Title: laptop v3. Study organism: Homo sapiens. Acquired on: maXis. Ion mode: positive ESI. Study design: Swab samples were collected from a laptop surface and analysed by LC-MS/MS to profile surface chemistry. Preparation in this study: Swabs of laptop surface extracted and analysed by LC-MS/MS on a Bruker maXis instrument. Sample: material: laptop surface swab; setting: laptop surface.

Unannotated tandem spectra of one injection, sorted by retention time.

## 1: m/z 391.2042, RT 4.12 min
105.0702 100
109.0991 50
115.0604 49
119.0902 46
121.1009 52
149.0981 80
207.9985 46
213.1113 45
270.0899 52
276.0835 51
308.0708 47
330.9540 58
373.1973 56
389.1935 69

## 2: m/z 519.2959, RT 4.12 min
109.0638 22
145.0971 19
183.1016 21
193.0794 24
203.1326 19
261.1145 27
277.1709 18
279.1559 26
281.1332 17
291.1146 18
336.1711 21
419.2451 20
517.2673 36
519.2965 100

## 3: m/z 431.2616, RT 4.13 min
97.0771 59
105.0702 100
155.0783 66
196.0973 56
211.1333 88
218.0895 69
240.1026 55
261.1153 83
262.1234 70
291.1858 74
321.0771 67
335.1842 61
375.2129 68
417.2619 70

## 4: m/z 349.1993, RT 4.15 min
121.0645 8
130.8556 5
131.0822 5
142.0745 5
147.1180 8
153.0176 5
160.9877 5
183.1207 6
209.9938 5
221.1131 5
249.1122 5
334.7273 5
347.1810 8
349.1972 100

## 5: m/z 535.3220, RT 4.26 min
165.0894 8
175.1190 10
177.0861 9
231.1300 10
249.1058 14
251.1218 10
335.1820 9
377.1931 9
393.2182 11
417.2282 15
491.2958 9
517.3135 11
533.3039 51
535.3232 100

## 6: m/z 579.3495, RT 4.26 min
133.1136 13
191.1079 13
337.2027 15
349.1903 13
363.2162 15
437.2550 12
463.2681 13
479.3032 13
559.3296 13
561.3479 12
563.3593 15
576.3288 12
577.3333 82
579.3483 100

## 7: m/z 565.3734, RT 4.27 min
119.0841 7
139.0752 7
167.0661 11
184.0751 8
317.1636 8
322.1837 7
337.1990 8
351.2163 8
383.1963 8
465.2480 8
545.2832 7
562.3468 10
563.3545 100
565.3694 94

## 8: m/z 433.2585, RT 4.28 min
127.1451 12
181.0466 26
184.0721 15
205.1293 14
227.1206 12
234.1142 13
235.0948 18
249.1008 13
249.1443 16
317.1734 17
347.2197 12
417.2600 18
431.2395 30
433.2533 100

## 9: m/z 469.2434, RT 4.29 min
107.0837 29
181.0869 19
181.1265 30
225.1202 25
241.0902 16
259.0914 19
290.1458 16
291.1153 16
349.2115 17
409.2641 18
449.2523 33
451.2194 22
467.2584 44
469.2412 100

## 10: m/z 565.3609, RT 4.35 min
227.0544 7
233.1109 7
267.1569 8
305.1440 8
323.1391 7
347.1888 7
367.2029 7
379.2167 7
393.1866 7
405.2061 7
562.3463 8
563.3019 13
563.3527 81
565.3692 100

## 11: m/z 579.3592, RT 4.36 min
95.0445 17
177.0977 15
296.1491 18
321.1832 15
333.2083 21
337.1932 17
349.1959 16
393.2262 15
463.2706 15
503.2887 15
521.3016 29
560.3242 16
561.3402 35
577.3311 100

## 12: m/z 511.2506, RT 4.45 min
107.0860 10
121.0621 9
125.0982 17
131.0850 9
159.0737 8
161.1287 9
163.1131 10
267.1593 8
323.1732 9
351.2138 17
435.2648 12
509.2787 13
509.3154 16
511.2517 100
